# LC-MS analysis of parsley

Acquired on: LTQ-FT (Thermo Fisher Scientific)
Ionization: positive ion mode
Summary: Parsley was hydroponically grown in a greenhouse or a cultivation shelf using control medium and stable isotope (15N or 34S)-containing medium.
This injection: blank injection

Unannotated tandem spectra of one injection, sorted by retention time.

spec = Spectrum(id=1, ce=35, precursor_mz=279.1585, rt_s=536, ms2=[(204.8439, 1.000), (148.9840, 0.283), (166.8913, 0.079), (261.1629, 0.047), (243.2838, 0.030), (234.8595, 0.021)])

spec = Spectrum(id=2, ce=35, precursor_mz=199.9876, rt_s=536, ms2=[(158.9620, 1.000), (182.9892, 0.158), (182.0686, 0.050), (111.1159, 0.035), (181.1608, 0.024)])

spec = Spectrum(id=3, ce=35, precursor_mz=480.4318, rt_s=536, ms2=[(461.9711, 1.000), (433.9804, 0.602), (451.9990, 0.406), (437.2971, 0.334), (439.9746, 0.296), (377.7903, 0.192), (455.6511, 0.178), (456.4328, 0.148), (212.9276, 0.105)])

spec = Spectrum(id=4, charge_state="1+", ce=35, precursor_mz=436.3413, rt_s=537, ms2=[(390.9771, 1.000), (148.9943, 0.049)])

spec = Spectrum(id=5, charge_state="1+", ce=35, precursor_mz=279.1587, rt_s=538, ms2=[(204.9326, 1.000), (148.9847, 0.305), (261.1464, 0.114), (204.0833, 0.072), (167.0313, 0.068), (237.8779, 0.029), (237.0800, 0.024), (95.0483, 0.021), (219.9736, 0.020)])

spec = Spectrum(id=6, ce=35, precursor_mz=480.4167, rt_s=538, ms2=[(370.9213, 1.000), (383.0063, 0.865), (439.4420, 0.692), (420.8045, 0.641), (443.8596, 0.524), (251.2296, 0.517), (152.1114, 0.409), (452.9135, 0.405), (406.7530, 0.283), (376.2811, 0.283)])

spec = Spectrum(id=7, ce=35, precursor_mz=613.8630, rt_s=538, ms2=[(599.2588, 1.000), (597.1400, 0.503), (572.8810, 0.480), (595.1250, 0.238), (457.4734, 0.199), (567.7841, 0.143), (271.1452, 0.117), (577.5541, 0.117), (268.8076, 0.091), (224.1130, 0.082)])

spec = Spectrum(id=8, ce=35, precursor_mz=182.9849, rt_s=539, ms2=[(141.8556, 1.000), (165.0387, 0.072), (123.0492, 0.029), (104.9730, 0.024)])

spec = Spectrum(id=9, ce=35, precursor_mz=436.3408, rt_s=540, ms2=[(391.0245, 1.000), (278.9463, 0.044), (148.9691, 0.044)])

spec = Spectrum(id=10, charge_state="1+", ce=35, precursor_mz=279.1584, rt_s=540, ms2=[(204.8916, 1.000), (148.9368, 0.310), (261.1673, 0.063), (166.9125, 0.042), (235.0993, 0.038), (237.8812, 0.035)])

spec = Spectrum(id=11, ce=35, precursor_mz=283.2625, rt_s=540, ms2=[(265.1843, 1.000), (247.2014, 0.460), (95.0181, 0.168), (135.0246, 0.164), (109.0186, 0.160), (149.0464, 0.148), (163.0398, 0.110), (121.1036, 0.102), (266.9341, 0.083), (151.1248, 0.076), (241.0666, 0.071), (213.1130, 0.069), (254.9320, 0.059), (177.1524, 0.057), (191.1562, 0.052), (137.0524, 0.049), (242.0444, 0.046), (97.1199, 0.041), (124.8492, 0.040), (93.0225, 0.038), (83.0674, 0.038), (153.0984, 0.035)])

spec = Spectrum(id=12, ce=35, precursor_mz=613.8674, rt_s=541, ms2=[(358.9836, 1.000), (568.2724, 0.788), (372.1992, 0.685), (357.1008, 0.655), (358.2351, 0.646), (408.8794, 0.640), (570.1360, 0.615), (283.1478, 0.537), (595.6064, 0.485), (585.3382, 0.398), (331.1820, 0.355), (533.7885, 0.272)])

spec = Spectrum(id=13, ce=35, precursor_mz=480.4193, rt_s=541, ms2=[(439.5370, 1.000), (391.9450, 0.999), (421.2718, 0.621), (451.8971, 0.576), (437.7632, 0.534), (445.0074, 0.436), (430.3237, 0.327), (433.9901, 0.289), (388.3032, 0.258), (407.2339, 0.236), (434.8537, 0.187), (400.1723, 0.169), (462.9273, 0.169)])

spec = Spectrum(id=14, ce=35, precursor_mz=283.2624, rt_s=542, ms2=[(265.2055, 1.000), (247.2077, 0.386), (134.9016, 0.180), (267.0121, 0.175), (95.0373, 0.138), (241.1337, 0.129), (109.0784, 0.128), (149.1485, 0.087), (123.0948, 0.070), (191.1454, 0.063), (137.0042, 0.053), (121.0711, 0.052), (165.0034, 0.052), (81.0627, 0.051), (185.2271, 0.049), (241.9143, 0.048), (153.1065, 0.045), (163.1663, 0.044), (237.0842, 0.043), (111.0732, 0.041), (227.2234, 0.039), (157.0883, 0.038)])

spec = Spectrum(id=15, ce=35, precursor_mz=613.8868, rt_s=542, ms2=[(358.4060, 1.000), (597.2062, 0.914), (572.8660, 0.516), (578.5307, 0.325), (567.7270, 0.283), (357.3231, 0.252)])

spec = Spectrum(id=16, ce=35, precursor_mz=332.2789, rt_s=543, ms2=[(313.9100, 1.000), (291.1909, 0.571), (287.1883, 0.233), (286.1911, 0.213), (251.1863, 0.207), (295.9940, 0.200), (254.0443, 0.187), (252.8223, 0.158), (272.8828, 0.145), (291.8964, 0.122), (321.1509, 0.122), (148.0649, 0.115), (244.1520, 0.102), (257.8768, 0.096), (288.0044, 0.094), (276.1516, 0.078), (296.9236, 0.072), (240.8279, 0.059), (301.7214, 0.053), (317.1393, 0.053), (261.9062, 0.053), (213.0107, 0.047)])

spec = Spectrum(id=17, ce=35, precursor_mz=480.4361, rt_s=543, ms2=[(456.0768, 1.000), (461.2528, 0.544), (404.2079, 0.461), (420.9906, 0.456), (452.7087, 0.305), (438.9430, 0.298), (235.8965, 0.164), (453.7313, 0.153), (439.6709, 0.133)])

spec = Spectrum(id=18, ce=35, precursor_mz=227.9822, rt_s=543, ms2=[(186.9349, 1.000), (209.1693, 0.075), (210.1222, 0.029), (192.1888, 0.024)])

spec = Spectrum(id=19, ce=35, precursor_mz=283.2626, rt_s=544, ms2=[(265.2373, 1.000), (247.2056, 0.400), (94.8925, 0.149), (135.1117, 0.147), (149.0507, 0.103), (108.9251, 0.094), (121.0726, 0.089), (163.1637, 0.088), (241.2404, 0.079), (136.9765, 0.065), (177.1640, 0.064), (267.1121, 0.063), (122.8721, 0.059), (151.0458, 0.053), (213.0474, 0.052), (111.1393, 0.051), (97.0394, 0.045), (154.9181, 0.041), (169.0741, 0.038), (107.0531, 0.035), (80.9174, 0.032), (165.0366, 0.030)])

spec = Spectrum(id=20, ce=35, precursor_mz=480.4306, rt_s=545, ms2=[(461.7794, 1.000), (463.3684, 0.789), (434.2455, 0.407), (437.8526, 0.407), (400.1278, 0.362), (462.4843, 0.262), (393.2796, 0.246), (464.2273, 0.229), (439.8193, 0.213), (438.9485, 0.211), (435.2290, 0.182), (451.4459, 0.144), (465.1974, 0.127)])

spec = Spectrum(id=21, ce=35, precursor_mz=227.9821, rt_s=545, ms2=[(186.9035, 1.000), (168.9064, 0.032), (210.1444, 0.029), (191.0135, 0.026), (211.1791, 0.021)])

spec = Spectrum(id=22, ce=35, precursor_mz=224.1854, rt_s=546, ms2=[(207.0638, 1.000), (182.8658, 0.682), (208.0030, 0.181), (206.0239, 0.050), (178.0652, 0.043), (201.1224, 0.026)])

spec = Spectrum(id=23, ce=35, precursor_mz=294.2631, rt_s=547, ms2=[(249.0756, 1.000), (252.9201, 0.044), (275.9000, 0.032)])

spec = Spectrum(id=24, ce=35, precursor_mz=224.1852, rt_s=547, ms2=[(207.0669, 1.000), (182.9239, 0.794), (208.0578, 0.151), (200.8155, 0.071), (206.1605, 0.058), (177.9667, 0.029)])

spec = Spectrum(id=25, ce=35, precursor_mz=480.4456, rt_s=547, ms2=[(421.0933, 1.000), (433.9836, 0.904), (439.1269, 0.637), (453.7124, 0.620), (436.9792, 0.554), (408.2832, 0.494), (438.1096, 0.477), (382.4201, 0.403), (434.9240, 0.357), (380.0361, 0.319), (380.8806, 0.282), (223.2469, 0.279), (237.9729, 0.265), (458.0435, 0.246), (416.6634, 0.228), (375.2108, 0.228)])

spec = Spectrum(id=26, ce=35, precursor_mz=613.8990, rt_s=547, ms2=[(597.2159, 1.000), (467.0629, 0.576), (595.6911, 0.507), (605.2010, 0.361), (356.9764, 0.273), (580.0942, 0.246), (593.5175, 0.234), (268.8193, 0.177), (552.7552, 0.119)])

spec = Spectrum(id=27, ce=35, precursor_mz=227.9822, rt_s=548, ms2=[(186.9187, 1.000), (209.1009, 0.098), (210.0359, 0.065), (191.1117, 0.052), (211.1467, 0.027), (169.0079, 0.025), (121.1001, 0.023), (192.1671, 0.020)])

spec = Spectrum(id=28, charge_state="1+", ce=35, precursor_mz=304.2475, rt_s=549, ms2=[(286.9431, 1.000), (286.2688, 0.929), (262.8354, 0.476), (199.1236, 0.198), (280.7469, 0.111), (258.2342, 0.040), (218.9825, 0.036), (258.8812, 0.025)])

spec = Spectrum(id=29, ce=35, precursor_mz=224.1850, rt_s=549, ms2=[(207.0677, 1.000), (182.9556, 0.608), (208.0829, 0.169), (178.1049, 0.063), (200.7907, 0.039)])

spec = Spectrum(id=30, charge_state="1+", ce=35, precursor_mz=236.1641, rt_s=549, ms2=[(166.0370, 1.000), (150.9855, 0.089), (221.0900, 0.034)])

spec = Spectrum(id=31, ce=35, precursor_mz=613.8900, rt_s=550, ms2=[(597.0949, 1.000), (594.9764, 0.733), (585.2496, 0.543), (297.3167, 0.454), (593.7792, 0.426), (554.0850, 0.425), (345.0933, 0.414), (484.0598, 0.395), (373.0045, 0.326)])

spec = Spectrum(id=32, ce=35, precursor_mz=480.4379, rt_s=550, ms2=[(456.9334, 1.000), (381.8251, 0.828), (461.7645, 0.767), (463.4813, 0.496), (435.0363, 0.492), (349.0924, 0.263), (421.9796, 0.223), (334.8735, 0.207), (383.9636, 0.207), (439.4545, 0.161), (444.5244, 0.161)])

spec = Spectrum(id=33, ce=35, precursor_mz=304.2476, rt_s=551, ms2=[(286.8279, 1.000), (286.0839, 0.331), (262.9339, 0.315), (199.0421, 0.120), (263.9433, 0.049), (258.2483, 0.039), (285.3342, 0.033), (244.8734, 0.032), (259.2041, 0.032), (219.0804, 0.029), (228.1434, 0.022)])

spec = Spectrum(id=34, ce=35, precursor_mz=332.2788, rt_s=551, ms2=[(313.7632, 1.000), (291.0583, 0.398), (309.0208, 0.246), (314.9630, 0.145), (317.8001, 0.120), (255.8500, 0.102), (287.0443, 0.076), (199.2511, 0.066), (253.1754, 0.060), (285.9832, 0.059), (147.9534, 0.049), (274.1260, 0.045), (321.9030, 0.040), (272.0861, 0.040), (304.3625, 0.040), (273.1368, 0.037), (197.9943, 0.034), (268.7284, 0.031), (214.2343, 0.023), (292.8068, 0.020)])

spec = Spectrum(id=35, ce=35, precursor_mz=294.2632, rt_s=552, ms2=[(249.1017, 1.000), (253.0620, 0.100), (275.9661, 0.059)])

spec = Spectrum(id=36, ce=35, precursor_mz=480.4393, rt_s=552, ms2=[(470.9827, 1.000), (462.9320, 0.898), (459.2279, 0.524), (468.8552, 0.400), (438.0386, 0.346), (301.1355, 0.336), (465.7202, 0.249), (385.0481, 0.247), (434.8694, 0.228), (400.6805, 0.208)])

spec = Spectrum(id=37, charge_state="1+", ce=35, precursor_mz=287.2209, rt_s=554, ms2=[(199.0173, 1.000), (174.9714, 0.748), (269.3012, 0.726), (245.9254, 0.696), (225.0973, 0.586), (241.0765, 0.527), (189.0530, 0.273), (110.8811, 0.259), (222.9744, 0.233), (163.0298, 0.220), (124.9634, 0.189), (270.1320, 0.174), (159.1519, 0.167), (187.1032, 0.160), (267.2570, 0.156), (149.0941, 0.140), (252.9097, 0.138), (228.0284, 0.113), (243.1163, 0.109), (201.1328, 0.100), (150.8357, 0.081), (190.7842, 0.077)])

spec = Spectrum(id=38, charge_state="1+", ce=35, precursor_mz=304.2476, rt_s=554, ms2=[(286.8562, 1.000), (262.8992, 0.265), (199.2444, 0.105), (257.9968, 0.063), (258.8439, 0.056), (97.0395, 0.024), (224.2682, 0.020)])

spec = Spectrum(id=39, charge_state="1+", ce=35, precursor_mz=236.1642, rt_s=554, ms2=[(166.0290, 1.000), (151.0961, 0.103), (221.1337, 0.036)])

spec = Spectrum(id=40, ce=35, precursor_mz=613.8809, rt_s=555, ms2=[(594.8294, 1.000), (310.0734, 0.669), (597.4338, 0.483), (475.4397, 0.430), (562.1148, 0.389), (595.5169, 0.340), (356.9460, 0.320), (572.9559, 0.301), (567.6906, 0.272)])

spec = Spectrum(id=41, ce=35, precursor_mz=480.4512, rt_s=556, ms2=[(461.9723, 1.000), (471.8865, 0.655), (437.9219, 0.573), (420.9271, 0.522), (453.0068, 0.417), (433.6521, 0.243), (465.1195, 0.220), (439.2220, 0.121)])

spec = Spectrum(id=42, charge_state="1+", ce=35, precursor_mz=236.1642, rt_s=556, ms2=[(166.0267, 1.000), (151.0011, 0.086), (221.1864, 0.025), (180.1873, 0.020)])

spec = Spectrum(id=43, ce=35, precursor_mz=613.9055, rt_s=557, ms2=[(359.1055, 1.000), (499.9913, 0.679), (597.2106, 0.620), (567.7151, 0.609), (482.1178, 0.601), (357.1501, 0.528), (554.9845, 0.495), (269.0747, 0.488), (590.0068, 0.449), (569.7061, 0.403), (584.5307, 0.323), (356.0566, 0.242), (516.7939, 0.219)])

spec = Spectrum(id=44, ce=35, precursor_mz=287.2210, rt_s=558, ms2=[(245.8715, 1.000), (174.9641, 0.476), (186.9905, 0.371), (242.8509, 0.309), (241.0858, 0.290), (270.9933, 0.268), (224.9541, 0.244), (125.0762, 0.235), (199.0573, 0.228), (259.1489, 0.218), (119.0704, 0.217), (223.0539, 0.195), (135.1365, 0.191), (227.2262, 0.188), (91.0219, 0.167), (203.1596, 0.166), (97.0829, 0.143), (133.0018, 0.141), (215.0643, 0.124), (204.8843, 0.119), (110.8910, 0.102), (242.0827, 0.098)])

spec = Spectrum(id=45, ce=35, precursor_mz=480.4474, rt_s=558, ms2=[(463.2469, 1.000), (461.9660, 0.950), (367.3235, 0.670), (361.2035, 0.523), (400.8923, 0.362), (354.1405, 0.336), (434.7616, 0.333), (417.0692, 0.241), (437.0838, 0.238), (363.6725, 0.204), (464.7986, 0.188), (456.4967, 0.123), (397.1394, 0.107)])

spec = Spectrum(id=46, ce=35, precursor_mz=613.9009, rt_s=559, ms2=[(355.1646, 1.000), (605.5866, 0.769), (590.8852, 0.764), (569.6469, 0.398), (568.0373, 0.320), (595.0157, 0.240), (597.6354, 0.169), (540.3287, 0.152)])

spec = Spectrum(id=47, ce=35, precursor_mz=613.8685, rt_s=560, ms2=[(594.0405, 1.000), (596.2033, 0.303), (506.2977, 0.176), (505.6736, 0.138), (267.0802, 0.061)])

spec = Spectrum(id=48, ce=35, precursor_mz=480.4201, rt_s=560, ms2=[(463.4311, 1.000), (461.4219, 0.822), (434.9406, 0.494), (406.0756, 0.448), (437.4072, 0.357), (344.8317, 0.348), (434.2302, 0.320), (271.2758, 0.266), (254.9595, 0.258), (367.8014, 0.247), (422.8936, 0.229), (366.7967, 0.229), (436.2274, 0.229), (225.2579, 0.193), (462.3127, 0.182)])

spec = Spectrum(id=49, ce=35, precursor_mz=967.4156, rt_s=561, ms2=[(355.3546, 1.000)])

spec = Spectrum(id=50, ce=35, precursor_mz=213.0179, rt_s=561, ms2=[(195.0674, 1.000), (171.9952, 0.405), (177.1298, 0.295), (167.1217, 0.146), (135.1486, 0.119), (88.0269, 0.098), (120.9886, 0.091), (171.0316, 0.077), (159.2012, 0.077), (192.2480, 0.073), (143.0107, 0.072), (185.0828, 0.070), (128.9510, 0.058), (153.1376, 0.046), (110.8457, 0.039), (137.1505, 0.039), (96.9081, 0.037), (196.9533, 0.035), (109.0100, 0.033), (181.0410, 0.032), (196.0688, 0.031), (140.9713, 0.030)])

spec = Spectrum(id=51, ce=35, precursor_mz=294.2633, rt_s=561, ms2=[(249.0409, 1.000), (252.9524, 0.075), (276.0031, 0.050)])

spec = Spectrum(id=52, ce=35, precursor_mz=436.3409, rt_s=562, ms2=[(390.9037, 1.000), (148.9705, 0.030)])

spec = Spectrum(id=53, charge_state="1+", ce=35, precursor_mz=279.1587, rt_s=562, ms2=[(204.9221, 1.000), (149.0031, 0.318), (204.2174, 0.133), (261.0516, 0.131), (166.9667, 0.063), (237.9303, 0.043), (223.1389, 0.043), (221.1174, 0.038), (201.1638, 0.025), (232.9115, 0.025), (251.0701, 0.022), (237.0967, 0.020)])

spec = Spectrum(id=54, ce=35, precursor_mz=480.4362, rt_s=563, ms2=[(438.7520, 1.000), (400.9944, 0.993), (462.9825, 0.951), (411.7365, 0.629), (443.0656, 0.588), (416.8553, 0.532), (422.1570, 0.524), (306.0447, 0.429), (309.1011, 0.379), (403.6614, 0.378), (394.0562, 0.321), (461.9422, 0.268), (374.8569, 0.237), (391.6943, 0.216), (434.9384, 0.175), (365.9089, 0.134)])

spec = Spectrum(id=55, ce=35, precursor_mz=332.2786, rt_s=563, ms2=[(313.9146, 1.000), (290.8956, 0.697), (286.3339, 0.312), (255.2954, 0.218), (316.9109, 0.172), (272.7845, 0.167), (320.2081, 0.104), (308.8418, 0.069), (291.9221, 0.065), (199.9271, 0.061), (126.8934, 0.059), (254.1754, 0.052), (240.1376, 0.050), (288.3440, 0.047), (295.9524, 0.039), (177.0122, 0.033), (269.1766, 0.030)])

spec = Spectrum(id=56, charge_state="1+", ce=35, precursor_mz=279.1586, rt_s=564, ms2=[(148.9050, 1.000), (261.0931, 0.330), (237.9218, 0.195), (232.9878, 0.181), (221.0737, 0.132), (243.3003, 0.125), (166.9804, 0.097), (219.2459, 0.089), (201.1375, 0.065), (220.0563, 0.057), (108.9827, 0.052), (235.1021, 0.052), (251.0627, 0.049), (192.7945, 0.047), (159.1774, 0.037), (206.9745, 0.034), (209.0559, 0.032), (238.8939, 0.029), (147.0363, 0.027), (87.0071, 0.023), (134.8713, 0.023), (217.9310, 0.020)])

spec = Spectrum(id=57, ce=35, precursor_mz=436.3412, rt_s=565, ms2=[(391.0682, 1.000), (278.9611, 0.023), (148.8908, 0.020)])

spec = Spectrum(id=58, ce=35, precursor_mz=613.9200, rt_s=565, ms2=[(567.6573, 1.000), (224.1652, 0.852), (387.3076, 0.815), (589.0424, 0.546), (358.0920, 0.516), (596.4475, 0.423), (269.2370, 0.316), (267.0244, 0.286), (357.1934, 0.257), (543.0004, 0.257)])

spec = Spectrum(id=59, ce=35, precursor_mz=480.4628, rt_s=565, ms2=[(437.7412, 1.000), (462.2746, 0.673), (462.9091, 0.490), (458.8443, 0.433), (367.0057, 0.349), (436.4474, 0.340), (423.1627, 0.328), (420.9435, 0.320), (435.2196, 0.292), (451.9539, 0.234), (355.1693, 0.198), (224.2437, 0.179), (431.9664, 0.159), (460.0519, 0.159), (433.8002, 0.143)])

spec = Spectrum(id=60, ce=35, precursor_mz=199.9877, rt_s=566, ms2=[(158.9518, 1.000), (183.0137, 0.151), (181.9495, 0.065), (180.9673, 0.029), (163.1992, 0.023), (111.1116, 0.023), (176.9663, 0.020)])
